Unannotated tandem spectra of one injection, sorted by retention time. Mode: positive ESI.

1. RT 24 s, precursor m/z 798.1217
160.0754 -- 100,
161.0780 -- 11,
177.1014 -- 26,
178.1041 -- 4,
622.0232 -- 17,
623.0284 -- 3

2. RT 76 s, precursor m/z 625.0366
393.9701 -- 2,
455.9858 -- 2,
475.9922 -- 2,
477.9880 -- 4,
540.0043 -- 11,
558.0150 -- 4,
622.0272 -- 100,
623.0304 -- 18

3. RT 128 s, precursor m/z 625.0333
393.9689 -- 2,
455.9867 -- 2,
475.9914 -- 2,
477.9889 -- 4,
540.0044 -- 11,
558.0155 -- 3,
622.0270 -- 100,
623.0297 -- 18

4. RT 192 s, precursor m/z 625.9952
477.9861 -- 3,
478.9872 -- 2,
540.0023 -- 4,
541.0057 -- 9,
559.0204 -- 4,
622.0258 -- 16,
623.0296 -- 100,
624.0302 -- 20

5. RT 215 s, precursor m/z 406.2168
89.0605 -- 9,
251.0838 -- 16,
403.2101 -- 11,
403.7102 -- 20,
406.2168 -- 100

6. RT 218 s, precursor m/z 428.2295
133.0848 -- 6,
207.0494 -- 6,
233.0792 -- 6,
240.1113 -- 5,
277.0934 -- 6,
425.2205 -- 27,
425.7215 -- 20,
428.2305 -- 100

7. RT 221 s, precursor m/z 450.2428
133.0843 -- 3,
144.0766 -- 2,
161.0648 -- 2,
177.1135 -- 2,
196.0885 -- 2,
218.0977 -- 3,
233.0725 -- 2,
240.1119 -- 2,
251.0840 -- 2,
262.1189 -- 3,
425.2264 -- 2,
447.2324 -- 19,
447.7364 -- 9,
448.2350 -- 4,
450.2421 -- 100

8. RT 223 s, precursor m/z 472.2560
89.0602 -- 2,
133.0853 -- 4,
144.0777 -- 2,
177.1113 -- 4,
221.1385 -- 2,
233.0652 -- 2,
262.1247 -- 1,
277.0992 -- 1,
447.2328 -- 2,
469.2463 -- 13,
469.7491 -- 10,
470.2484 -- 2,
472.2563 -- 100

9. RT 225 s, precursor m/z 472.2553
89.0581 -- 4,
133.0874 -- 4,
207.0551 -- 2,
262.1222 -- 2,
469.2468 -- 13,
469.7494 -- 5,
470.2482 -- 2,
472.2559 -- 100

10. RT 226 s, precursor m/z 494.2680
89.0601 -- 2,
122.0631 -- 1,
133.0848 -- 3,
144.0793 -- 1,
166.0876 -- 1,
177.1124 -- 1,
218.0935 -- 1,
221.1315 -- 1,
321.1149 -- 1,
469.2385 -- 1,
469.7458 -- 1,
491.2597 -- 10,
491.7632 -- 9,
492.2612 -- 4,
494.2679 -- 100

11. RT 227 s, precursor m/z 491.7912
89.0578 -- 76,
133.0852 -- 100,
144.0754 -- 50,
177.1103 -- 86,
218.0946 -- 29,
221.1352 -- 30,
233.0693 -- 46,
251.0780 -- 40,
262.1246 -- 36,
277.0956 -- 51,
469.2560 -- 42

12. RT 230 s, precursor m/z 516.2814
89.0639 -- 1,
133.0862 -- 2,
134.0909 -- 1,
144.0779 -- 1,
177.1113 -- 1,
277.0962 -- 1,
513.2745 -- 10,
513.7728 -- 7,
514.2849 -- 2,
514.7687 -- 1,
516.2812 -- 100

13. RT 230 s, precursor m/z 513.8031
89.0590 -- 50,
122.0620 -- 24,
133.0864 -- 100,
177.1127 -- 28

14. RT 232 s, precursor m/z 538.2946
89.0599 -- 2,
133.0846 -- 3,
144.0779 -- 1,
166.0900 -- 1,
177.1113 -- 2,
218.1050 -- 1,
233.0682 -- 1,
240.1123 -- 1,
251.0796 -- 1,
277.0920 -- 1,
513.2762 -- 1,
535.2854 -- 8,
535.7880 -- 4,
536.2874 -- 2,
538.2939 -- 100

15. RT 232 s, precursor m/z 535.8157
89.0595 -- 46,
133.0845 -- 100,
144.0757 -- 54,
166.0896 -- 23,
177.1126 -- 42,
221.1378 -- 14,
513.2689 -- 17

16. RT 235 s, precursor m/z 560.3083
80.0542 -- 3,
89.0609 -- 3,
102.0682 -- 3,
124.0800 -- 1,
133.0851 -- 6,
144.0747 -- 2,
168.1068 -- 1,
177.1127 -- 3,
557.2974 -- 8,
557.7986 -- 4,
558.3022 -- 3,
560.3079 -- 100

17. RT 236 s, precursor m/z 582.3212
89.0598 -- 2,
133.0852 -- 2,
144.0753 -- 2,
166.0917 -- 1,
177.1116 -- 2,
188.0999 -- 1,
210.1199 -- 1,
221.1411 -- 1,
557.2996 -- 1,
579.3118 -- 6,
579.8121 -- 4,
580.3151 -- 2,
580.8162 -- 1,
582.3208 -- 100

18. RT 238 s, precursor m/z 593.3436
73.0300 -- 4,
80.0549 -- 9,
87.0440 -- 8,
89.0608 -- 60,
90.0637 -- 6,
102.0670 -- 10,
124.0820 -- 6,
131.0690 -- 7,
133.0850 -- 100,
134.0879 -- 5,
144.0771 -- 53,
155.1006 -- 7,
166.0896 -- 19,
177.1104 -- 70,
178.1134 -- 4,
188.1047 -- 11,
221.1371 -- 12,
343.1600 -- 5,
375.1964 -- 5,
419.2277 -- 5,
481.2593 -- 5,
523.2803 -- 5,
525.2866 -- 5,
569.3186 -- 6

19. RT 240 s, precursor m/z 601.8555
58.0434 -- 10,
73.0304 -- 7,
80.0549 -- 9,
87.0451 -- 9,
89.0611 -- 48,
102.0692 -- 29,
111.0737 -- 6,
117.0902 -- 5,
124.0804 -- 29,
131.0689 -- 6,
133.0853 -- 100,
146.0925 -- 16,
155.0990 -- 16,
177.1115 -- 24

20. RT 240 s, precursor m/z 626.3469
89.0605 -- 2,
133.0857 -- 5,
144.0777 -- 3,
166.0899 -- 2,
177.1121 -- 2,
393.9695 -- 2,
456.9930 -- 1,
477.9885 -- 1,
478.9907 -- 2,
540.0048 -- 2,
541.0073 -- 8,
542.0073 -- 1,
559.0178 -- 2,
622.0270 -- 2,
623.0296 -- 66,
623.3390 -- 5,
623.8376 -- 3,
624.0319 -- 18,
624.3418 -- 2,
626.3470 -- 100

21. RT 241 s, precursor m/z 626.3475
89.0602 -- 3,
133.0855 -- 6,
177.1091 -- 3,
393.9712 -- 2,
476.9917 -- 2,
477.9941 -- 2,
478.9928 -- 2,
539.9997 -- 2,
541.0076 -- 11,
542.0083 -- 4,
559.0169 -- 4,
622.0264 -- 5,
623.0306 -- 100,
623.3367 -- 4,
623.8434 -- 2,
624.0309 -- 28,
626.3474 -- 45

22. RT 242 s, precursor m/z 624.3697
393.9698 -- 2,
475.9935 -- 2,
477.9871 -- 4,
540.0046 -- 11,
558.0156 -- 4,
622.0272 -- 100

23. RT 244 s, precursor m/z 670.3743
89.0603 -- 3,
124.0784 -- 1,
133.0853 -- 7,
144.0773 -- 4,
166.0893 -- 2,
175.0942 -- 1,
177.1131 -- 4,
221.1364 -- 1,
602.0144 -- 1,
622.0267 -- 1,
667.3659 -- 6,
667.8646 -- 3,
668.3519 -- 1,
670.3742 -- 100

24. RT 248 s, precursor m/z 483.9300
89.0586 -- 15,
124.0803 -- 5,
133.0844 -- 29,
144.0772 -- 15,
146.0928 -- 4,
147.0375 -- 9,
152.0612 -- 6,
160.0457 -- 4,
166.0893 -- 5,
174.0700 -- 8,
177.1105 -- 15,
189.0419 -- 8,
196.0849 -- 11,
218.0973 -- 5,
221.1391 -- 8,
233.0671 -- 8,
240.1119 -- 4,
251.0776 -- 9,
277.0954 -- 17,
467.2552 -- 5,
479.2445 -- 6,
481.2613 -- 5,
481.9232 -- 100,
482.2594 -- 67,
483.9293 -- 83

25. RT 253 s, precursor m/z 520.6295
58.0439 -- 8,
73.0294 -- 24,
80.0545 -- 15,
87.0458 -- 10,
89.0596 -- 76,
102.0680 -- 29,
111.0731 -- 7,
115.0747 -- 4,
117.0892 -- 5,
124.0815 -- 42,
131.0652 -- 5,
133.0852 -- 100,
134.0902 -- 7,
137.0636 -- 6,
139.0497 -- 4,
144.0773 -- 19,
146.0914 -- 12,
152.0590 -- 8,
155.1002 -- 6,
166.0907 -- 8,
174.0719 -- 9,
177.1124 -- 42,
196.0849 -- 13,
221.1365 -- 11,
481.2581 -- 5

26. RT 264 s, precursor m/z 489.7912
58.0441 -- 16,
73.0298 -- 20,
80.0547 -- 19,
87.0449 -- 6,
89.0600 -- 88,
91.0238 -- 4,
102.0676 -- 53,
124.0808 -- 17,
131.0662 -- 5,
133.0847 -- 100,
134.0874 -- 7,
139.0543 -- 5,
144.0756 -- 7,
146.0953 -- 10,
152.0594 -- 9,
155.0977 -- 7,
159.1023 -- 4,
161.0636 -- 5,
174.0712 -- 11,
175.0965 -- 5,
177.1110 -- 37,
221.1386 -- 11,
251.0775 -- 8,
277.0909 -- 7,
284.1388 -- 5,
437.2307 -- 5,
481.2591 -- 7

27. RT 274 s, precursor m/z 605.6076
73.0292 -- 17,
80.0550 -- 17,
87.0449 -- 14,
89.0602 -- 43,
102.0676 -- 41,
111.0718 -- 7,
117.0889 -- 7,
124.0804 -- 45,
131.0683 -- 7,
133.0853 -- 100,
134.0896 -- 8,
137.0619 -- 5,
144.0771 -- 28,
146.0930 -- 16,
155.1004 -- 8,
166.0897 -- 20,
174.0721 -- 6,
177.1113 -- 46,
178.1158 -- 4,
188.1014 -- 10,
190.1203 -- 5,
199.0945 -- 4,
210.1117 -- 4,
218.1004 -- 4,
221.1367 -- 12,
243.1202 -- 3,
305.1554 -- 4,
375.1997 -- 5,
393.2098 -- 6,
437.2312 -- 5,
481.2578 -- 4,
525.2806 -- 6,
569.3107 -- 6

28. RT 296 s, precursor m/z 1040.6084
80.0549 -- 10,
87.0450 -- 13,
89.0605 -- 37,
90.0627 -- 5,
102.0667 -- 27,
113.0595 -- 9,
117.0902 -- 9,
124.0811 -- 28,
131.0673 -- 5,
133.0847 -- 100,
144.0784 -- 16,
146.0936 -- 19,
155.0982 -- 18,
159.0980 -- 8,
161.1181 -- 5,
166.0904 -- 13,
168.1073 -- 9,
175.0958 -- 9,
177.1120 -- 66,
188.1015 -- 7,
199.1255 -- 7,
212.1320 -- 5,
219.1231 -- 6,
221.1390 -- 15,
232.1305 -- 7,
254.1418 -- 7,
265.1633 -- 6,
298.1702 -- 5,
1037.0673 -- 5,
1039.0804 -- 5,
1040.5991 -- 35

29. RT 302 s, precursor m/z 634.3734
58.0440 -- 13,
73.0298 -- 21,
80.0551 -- 28,
87.0440 -- 17,
89.0603 -- 76,
102.0684 -- 38,
111.0727 -- 4,
124.0805 -- 63,
131.0675 -- 9,
133.0848 -- 100,
134.0883 -- 6,
137.0630 -- 4,
144.0769 -- 14,
146.0939 -- 35,
152.0589 -- 5,
155.0994 -- 14,
159.1019 -- 5,
166.0886 -- 12,
168.1046 -- 4,
174.0734 -- 7,
177.1107 -- 43,
178.1142 -- 4,
190.1214 -- 4,
196.0856 -- 6,
210.1176 -- 5,
218.0981 -- 5,
221.1373 -- 12,
227.8761 -- 4,
233.0666 -- 4,
249.1166 -- 4,
251.0780 -- 4,
277.0885 -- 4,
349.1808 -- 4,
375.1999 -- 5,
481.2534 -- 5,
569.3035 -- 8

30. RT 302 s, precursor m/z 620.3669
89.0604 -- 4,
102.0686 -- 3,
124.0800 -- 3,
133.0864 -- 4,
177.1107 -- 2,
269.9370 -- 3,
287.9464 -- 3,
289.9426 -- 5,
290.9269 -- 3,
291.9382 -- 4,
309.9509 -- 3,
311.9493 -- 3,
329.9558 -- 3,
331.9530 -- 11,
333.9467 -- 3,
349.9625 -- 2,
351.9600 -- 7,
353.9535 -- 4,
371.9673 -- 2,
373.9615 -- 3,
391.9753 -- 3,
393.9694 -- 19,
395.9652 -- 5,
411.9798 -- 4,
413.9743 -- 12,
415.9702 -- 14,
455.9860 -- 20,
457.9812 -- 5,
475.9917 -- 24,
477.9872 -- 41,
478.9877 -- 5,
540.0040 -- 100,
541.0063 -- 11,
558.0148 -- 36,
559.0212 -- 4,
602.0262 -- 3

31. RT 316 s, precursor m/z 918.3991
86.0959 -- 64,
102.0544 -- 36,
120.0819 -- 79,
129.0999 -- 63,
136.0753 -- 100,
157.1329 -- 33,
204.1321 -- 29,
211.1466 -- 31,
215.1391 -- 28,
221.1321 -- 27,
242.1495 -- 60,
244.0885 -- 26,
326.1743 -- 44,
525.2685 -- 36,
794.4064 -- 53,
907.4865 -- 33

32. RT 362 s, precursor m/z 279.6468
104.1078 -- 36,
112.9890 -- 13,
118.9196 -- 21,
125.0008 -- 26,
131.0013 -- 11,
136.9301 -- 30,
139.0291 -- 9,
149.0086 -- 9,
154.9428 -- 19,
162.9456 -- 21,
166.0601 -- 14,
172.9526 -- 11,
180.9544 -- 34,
184.0732 -- 100,
185.0744 -- 10,
190.9628 -- 16,
192.9580 -- 10,
198.9665 -- 18,
216.9760 -- 16,
228.9771 -- 17,
240.0990 -- 9

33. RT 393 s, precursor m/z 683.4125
89.0603 -- 5,
93.0719 -- 1,
124.0794 -- 2,
133.0851 -- 5,
144.0765 -- 4,
147.0810 -- 1,
166.0905 -- 2,
177.1101 -- 3,
209.1203 -- 2,
210.1099 -- 1,
221.1389 -- 2,
247.2035 -- 4,
291.2262 -- 1,
407.1975 -- 2,
451.2256 -- 3,
680.4008 -- 5,
680.8956 -- 3,
681.4107 -- 1,
681.9039 -- 2,
683.4051 -- 100

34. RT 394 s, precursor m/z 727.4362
89.0604 -- 9,
133.0841 -- 17,
144.0785 -- 7,
166.0919 -- 7,
232.1244 -- 5,
247.2049 -- 9,
451.2231 -- 5,
724.4282 -- 6,
727.4327 -- 100

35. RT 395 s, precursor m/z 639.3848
89.0604 -- 4,
102.0685 -- 4,
124.0791 -- 3,
133.0871 -- 3,
144.0763 -- 7,
165.0915 -- 4,
177.1092 -- 5,
247.1993 -- 6,
451.2186 -- 3,
636.3648 -- 6,
636.8748 -- 6,
637.3723 -- 5,
639.3816 -- 100

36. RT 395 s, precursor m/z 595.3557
80.0556 -- 3,
89.0606 -- 5,
133.0873 -- 8,
144.0763 -- 5,
247.2052 -- 4,
451.2309 -- 3,
592.3478 -- 10,
592.8493 -- 8,
593.3569 -- 4,
595.3546 -- 100

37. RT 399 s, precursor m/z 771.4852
292.2317 -- 1,
771.4838 -- 100

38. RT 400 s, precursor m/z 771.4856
133.0884 -- 2,
177.1165 -- 2,
622.0336 -- 2,
771.4835 -- 100

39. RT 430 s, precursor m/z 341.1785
131.9297 -- 5,
202.0525 -- 6,
223.0576 -- 7,
341.1769 -- 100

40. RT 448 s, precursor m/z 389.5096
343.1932 -- 100,
344.1993 -- 15,
345.2028 -- 5,
361.2036 -- 26,
362.2039 -- 6

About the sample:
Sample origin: Homo sapiens
Instrument: impact
Clinical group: inflammatory bowel disease
Material: intestinal biopsy
Accession: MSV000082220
